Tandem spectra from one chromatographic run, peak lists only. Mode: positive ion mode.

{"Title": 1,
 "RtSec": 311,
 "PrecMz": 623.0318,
 "Mz": [274.9163, 289.9293, 290.9164, 291.9271, 331.9418, 333.9375, 351.9500, 353.9451, 373.9541, 393.9620, 395.9575, 413.9712, 415.9656, 455.9816, 457.9780, 475.9890, 477.9849, 540.0041, 541.0068, 558.0136, 623.0318],
 "relInt": [379, 549, 353, 397, 1353, 338, 908, 346, 429, 1780, 433, 1070, 1016, 1294, 433, 1565, 3142, 7984, 962, 2815, 10000]}

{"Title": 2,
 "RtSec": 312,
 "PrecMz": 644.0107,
 "Mz": [191.9982, 271.1968, 298.8913, 325.1993, 326.2051, 327.2165, 328.2205, 341.1960, 342.2079, 460.4767, 518.4953, 523.0396, 595.1310, 624.4417],
 "relInt": [360, 349, 365, 1702, 654, 10000, 2001, 765, 501, 345, 334, 360, 349, 334]}

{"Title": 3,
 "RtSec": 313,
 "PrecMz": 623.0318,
 "Mz": [269.9206, 289.9307, 290.9164, 311.9331, 331.9420, 351.9511, 353.9437, 393.9612, 395.9582, 413.9695, 415.9668, 455.9835, 457.9803, 475.9896, 477.9858, 540.0032, 541.0055, 558.0145, 623.0321],
 "relInt": [401, 598, 397, 397, 758, 660, 385, 1774, 364, 1121, 1174, 1835, 599, 2079, 3188, 7896, 811, 2900, 10000]}

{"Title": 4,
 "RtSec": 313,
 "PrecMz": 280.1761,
 "Mz": [81.0324, 83.0140, 109.0681, 110.9427, 123.0398, 130.9719, 136.0787, 137.0694, 147.0566, 150.0655, 150.0997, 151.0687, 152.0799, 155.0595, 165.0653, 178.1003, 194.0592, 195.0668, 196.0691, 224.1085, 225.1138, 226.1112, 238.1556, 240.2514, 250.1306, 278.1284, 280.1767],
 "relInt": [184, 184, 364, 249, 247, 204, 222, 202, 239, 1141, 189, 182, 775, 222, 446, 277, 217, 1356, 247, 10000, 1154, 324, 189, 331, 259, 204, 5488]}

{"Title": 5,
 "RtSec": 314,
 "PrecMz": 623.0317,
 "Mz": [289.9303, 291.9235, 331.9433, 351.9489, 353.9458, 373.9543, 393.9626, 395.9612, 413.9702, 415.9661, 455.9832, 457.9784, 475.9877, 477.9857, 478.9855, 540.0039, 541.0072, 558.0146, 623.0321],
 "relInt": [448, 410, 927, 677, 491, 343, 1822, 373, 1230, 1010, 1586, 624, 1732, 2909, 345, 7913, 1241, 2659, 10000]}

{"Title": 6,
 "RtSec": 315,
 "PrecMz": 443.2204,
 "Mz": [197.9882, 250.9228, 265.0920, 300.8216, 313.1632, 318.8703, 340.1567, 355.1461, 357.1573, 361.1595, 368.9997, 373.1614, 387.2598, 396.2194, 397.2195, 401.1512, 419.1685, 440.2734, 443.2188],
 "relInt": [225, 188, 175, 193, 178, 193, 419, 233, 254, 196, 178, 342, 236, 294, 244, 199, 225, 273, 10000]}

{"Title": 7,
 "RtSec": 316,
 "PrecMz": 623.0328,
 "Mz": [289.9297, 331.9423, 333.9408, 351.9494, 353.9433, 373.9561, 393.9644, 413.9698, 415.9656, 455.9818, 457.9808, 475.9890, 477.9843, 478.9824, 540.0043, 541.0079, 558.0159, 559.0197, 623.0315],
 "relInt": [795, 992, 490, 761, 510, 377, 1877, 1330, 1074, 1841, 571, 2071, 3628, 510, 9353, 1040, 2870, 399, 10000]}

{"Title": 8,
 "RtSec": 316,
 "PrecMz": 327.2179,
 "Mz": [91.0195, 145.0700, 152.0349, 153.0446, 169.0379, 178.9109, 194.9259, 209.1018, 209.9046, 215.0058, 228.0727, 229.1683, 233.0200, 251.0311, 252.9268, 309.2054, 311.1622, 327.2174],
 "relInt": [495, 455, 2321, 2220, 569, 495, 442, 562, 455, 2321, 1204, 542, 1913, 1740, 696, 569, 468, 10000]}

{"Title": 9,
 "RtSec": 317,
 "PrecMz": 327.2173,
 "Mz": [93.0366, 123.0876, 124.0538, 143.0621, 145.0260, 145.0734, 159.0907, 162.8927, 171.0917, 201.1029, 207.0896, 237.0652, 252.9351, 262.9092, 270.9353, 309.2052, 325.1968, 327.2168],
 "relInt": [805, 783, 674, 768, 826, 667, 508, 515, 703, 500, 500, 899, 565, 558, 674, 1371, 602, 10000]}

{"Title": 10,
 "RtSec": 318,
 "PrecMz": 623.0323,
 "Mz": [269.9213, 289.9300, 290.9143, 331.9447, 351.9493, 393.9634, 413.9687, 415.9658, 455.9830, 475.9891, 477.9854, 478.9795, 540.0038, 541.0080, 558.0158, 623.0326],
 "relInt": [381, 593, 390, 1054, 680, 1568, 1118, 1199, 1345, 1631, 3444, 376, 9196, 924, 2605, 10000]}

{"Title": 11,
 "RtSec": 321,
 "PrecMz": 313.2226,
 "Mz": [81.0332, 83.0505, 93.0361, 99.0115, 105.0054, 105.0382, 107.0531, 109.0704, 117.0395, 119.0565, 123.0506, 132.8990, 133.0727, 135.0558, 142.0495, 143.0578, 159.0929, 161.0362, 161.0726, 171.0137, 173.0753, 173.1093, 174.9978, 177.0722, 181.0827, 183.0927, 191.0862, 213.1469, 214.8987, 222.9326, 243.1154, 256.9367, 268.9458, 313.2213],
 "relInt": [1694, 649, 1449, 476, 505, 497, 1053, 569, 541, 1724, 1824, 526, 714, 555, 483, 815, 497, 483, 591, 505, 677, 505, 663, 505, 490, 916, 584, 548, 671, 541, 555, 649, 519, 10000]}

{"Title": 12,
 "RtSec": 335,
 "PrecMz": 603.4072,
 "Mz": [149.1020, 184.0501, 215.1234, 262.9031, 267.1898, 285.2070, 301.1724, 315.1814, 325.2011, 326.2043, 327.2110, 359.1851, 360.1786, 365.1337, 377.1438, 387.1766, 405.1918, 561.3627, 562.3636, 603.4073],
 "relInt": [94, 108, 86, 124, 101, 119, 101, 88, 2646, 481, 126, 124, 98, 129, 101, 204, 90, 99, 101, 10000]}

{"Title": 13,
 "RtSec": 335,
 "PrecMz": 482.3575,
 "Mz": [104.0745, 105.0774, 124.9699, 140.0406, 144.9891, 157.0760, 177.0039, 180.0737, 184.0511, 185.0524, 189.0815, 288.1655, 291.1091, 305.1348, 322.1987, 325.2032, 341.1663, 342.1767, 342.2590, 342.9577, 350.1697, 359.1770, 360.1846, 377.1449, 387.1752, 403.1739, 405.1869, 421.2645, 479.2577, 480.2610, 482.3591],
 "relInt": [10000, 629, 2651, 621, 515, 538, 561, 545, 7983, 553, 614, 500, 606, 523, 1682, 1387, 2371, 955, 561, 515, 704, 2781, 1522, 697, 2318, 508, 1129, 523, 4971, 2280, 5469]}

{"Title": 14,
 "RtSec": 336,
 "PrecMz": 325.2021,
 "Mz": [105.0368, 106.0393, 117.0404, 127.0296, 131.0552, 132.0626, 140.9928, 141.0363, 142.0357, 145.0717, 146.9826, 159.0901, 161.0480, 180.0742, 183.0063, 189.0815, 201.0335, 249.0573, 255.0812, 263.8160, 293.0707, 325.2018],
 "relInt": [261, 265, 331, 236, 236, 296, 246, 208, 233, 230, 236, 261, 309, 1203, 293, 668, 450, 284, 249, 202, 224, 10000]}

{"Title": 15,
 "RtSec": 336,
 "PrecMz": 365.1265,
 "Mz": [93.0350, 121.0682, 130.0497, 143.0634, 161.0916, 171.0915, 179.0477, 180.0757, 189.0804, 267.1937, 285.2053, 347.1847, 365.1260],
 "relInt": [731, 491, 473, 605, 407, 713, 407, 1078, 533, 509, 557, 432, 10000]}

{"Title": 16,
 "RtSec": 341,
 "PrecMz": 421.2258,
 "Mz": [119.0567, 146.9556, 148.9890, 203.0211, 206.9052, 221.0361, 256.9467, 286.1033, 298.9798, 300.8577, 321.1328, 322.1324, 331.1880, 333.1237, 355.1763, 419.1753, 421.2237],
 "relInt": [395, 3723, 487, 1273, 340, 1747, 312, 326, 308, 354, 4043, 952, 308, 381, 372, 10000, 4604]}

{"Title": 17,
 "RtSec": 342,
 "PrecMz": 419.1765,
 "Mz": [115.9459, 146.9563, 179.0140, 206.9097, 221.0362, 236.9746, 285.0944, 306.8932, 321.1292, 359.1841, 416.3017, 419.1763],
 "relInt": [356, 851, 320, 609, 383, 365, 523, 334, 1321, 496, 879, 10000]}

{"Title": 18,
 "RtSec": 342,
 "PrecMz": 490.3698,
 "Mz": [104.0744, 105.0751, 132.0713, 133.0769, 176.9922, 211.1282, 250.9189, 328.8885, 368.9351, 490.3712],
 "relInt": [5435, 382, 2040, 457, 272, 268, 264, 303, 272, 10000]}

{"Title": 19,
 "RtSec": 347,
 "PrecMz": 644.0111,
 "Mz": [218.8946, 236.9033, 277.2008, 304.9016, 325.2029, 326.2048, 327.2156, 329.2364, 339.1796, 341.1941, 342.1744, 343.2148, 344.2162, 500.4721, 514.7696, 521.3231, 521.5054, 547.1617, 601.2847, 602.2938, 644.0164],
 "relInt": [292, 371, 275, 442, 10000, 3474, 830, 288, 1715, 1765, 296, 363, 534, 292, 284, 459, 275, 275, 1318, 425, 680]}

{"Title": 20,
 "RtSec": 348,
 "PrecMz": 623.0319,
 "Mz": [269.9216, 287.9352, 289.9274, 290.9126, 291.9277, 325.2009, 331.9427, 333.9373, 351.9500, 353.9448, 373.9543, 393.9619, 413.9676, 415.9671, 455.9818, 457.9766, 475.9896, 477.9840, 478.9846, 540.0027, 541.0049, 558.0140, 623.0313],
 "relInt": [386, 474, 664, 415, 457, 621, 1008, 397, 895, 495, 556, 1719, 1292, 921, 1513, 653, 1968, 3557, 465, 8790, 1231, 3156, 10000]}

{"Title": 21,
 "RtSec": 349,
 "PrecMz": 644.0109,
 "Mz": [130.9713, 194.9828, 199.1282, 264.2556, 325.2029, 326.2029, 327.2167, 331.2141, 339.1693, 341.1972, 342.2064, 345.2301, 354.8884, 371.1724, 518.4570, 520.4969, 521.3201, 601.2739, 641.4332, 644.0145],
 "relInt": [378, 406, 412, 406, 10000, 2311, 1378, 417, 795, 2751, 898, 412, 435, 400, 458, 481, 417, 395, 395, 504]}

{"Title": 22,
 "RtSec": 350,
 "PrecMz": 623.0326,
 "Mz": [125.9620, 269.9220, 287.9324, 289.9300, 311.9331, 329.9474, 331.9411, 333.9370, 351.9492, 353.9455, 373.9542, 393.9630, 395.9576, 413.9684, 415.9666, 455.9812, 457.9766, 475.9890, 477.9846, 478.9878, 540.0040, 541.0070, 558.0152, 623.0325],
 "relInt": [372, 445, 357, 486, 370, 406, 876, 355, 786, 547, 380, 1701, 387, 1261, 962, 1615, 477, 2102, 3522, 356, 8103, 1074, 2699, 10000]}

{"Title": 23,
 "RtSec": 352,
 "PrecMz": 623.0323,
 "Mz": [269.9228, 289.9308, 331.9427, 351.9489, 393.9613, 413.9704, 415.9663, 455.9811, 457.9793, 475.9897, 477.9835, 540.0043, 541.0074, 558.0159, 559.0190, 623.0327],
 "relInt": [401, 580, 875, 605, 1411, 1005, 988, 1275, 507, 1261, 2832, 7444, 869, 2678, 371, 10000]}

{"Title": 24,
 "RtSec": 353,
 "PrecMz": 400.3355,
 "Mz": [84.9932, 93.0376, 107.0545, 115.9322, 123.0874, 133.0731, 144.0755, 162.8962, 188.8996, 227.0635, 283.2417, 339.1956, 341.2546, 354.8869, 373.1592, 398.2884, 400.3310],
 "relInt": [8305, 1282, 1556, 1687, 1173, 767, 997, 1096, 920, 1238, 734, 789, 1545, 899, 833, 789, 10000]}

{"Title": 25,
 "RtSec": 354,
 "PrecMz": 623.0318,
 "Mz": [331.9418, 351.9517, 393.9614, 413.9722, 415.9642, 455.9807, 457.9765, 475.9899, 477.9854, 540.0035, 541.0060, 558.0159, 623.0322],
 "relInt": [720, 429, 1898, 899, 1182, 1372, 566, 1746, 2768, 7202, 707, 2668, 10000]}

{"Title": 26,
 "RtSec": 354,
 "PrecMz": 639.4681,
 "Mz": [97.0313, 99.0475, 115.0449, 117.0617, 121.0334, 157.0969, 158.1005, 159.1108, 177.0896, 184.0547, 215.1445, 226.9386, 227.1832, 302.8761, 323.1883, 325.2033, 326.2046, 327.2177, 366.8725, 404.8641, 463.2536, 599.1315, 636.3761, 636.4342],
 "relInt": [1120, 4391, 5904, 904, 1336, 10000, 941, 941, 1324, 1412, 1132, 1565, 1832, 891, 1324, 3844, 1044, 1896, 1616, 954, 1107, 840, 1489, 3296]}

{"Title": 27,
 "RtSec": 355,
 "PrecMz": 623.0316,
 "Mz": [289.9262, 291.9245, 331.9445, 351.9497, 393.9631, 413.9703, 415.9646, 455.9810, 457.9792, 475.9903, 477.9853, 540.0040, 541.0071, 558.0154, 620.4069, 623.0322],
 "relInt": [448, 403, 668, 555, 1272, 933, 952, 1413, 506, 1629, 2768, 7761, 725, 2630, 551, 10000]}

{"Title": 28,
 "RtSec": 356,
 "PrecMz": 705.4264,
 "Mz": [85.0681, 117.0607, 133.0558, 144.0480, 165.0673, 166.0736, 177.0874, 226.9319, 291.2178, 385.2365, 391.2284, 401.2638, 626.1160, 639.3793, 640.3918, 644.0063, 645.0049, 702.4482, 702.9242, 703.3380, 703.4191, 705.4235],
 "relInt": [117, 107, 87, 136, 107, 104, 87, 99, 177, 100, 95, 88, 101, 139, 139, 257, 136, 91, 88, 88, 101, 10000]}

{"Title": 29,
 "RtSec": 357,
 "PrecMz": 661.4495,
 "Mz": [89.0244, 133.0574, 341.1991, 619.4041, 620.4088, 658.8907, 661.4501],
 "relInt": [56, 74, 59, 142, 71, 71, 10000]}

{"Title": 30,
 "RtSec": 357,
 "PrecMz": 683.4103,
 "Mz": [89.0230, 133.0566, 177.0895, 210.0947, 291.2198, 339.1898, 365.1892, 369.1884, 383.2264, 495.2687, 539.9598, 680.3986, 680.9088, 681.3931, 683.4109],
 "relInt": [169, 136, 136, 107, 211, 133, 138, 122, 183, 123, 107, 289, 252, 164, 10000]}

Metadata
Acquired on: maXis
Method: C18 reverse phase, ESI positive, maXis
Run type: blank
Project: Sarcophyton coral samples from Palau
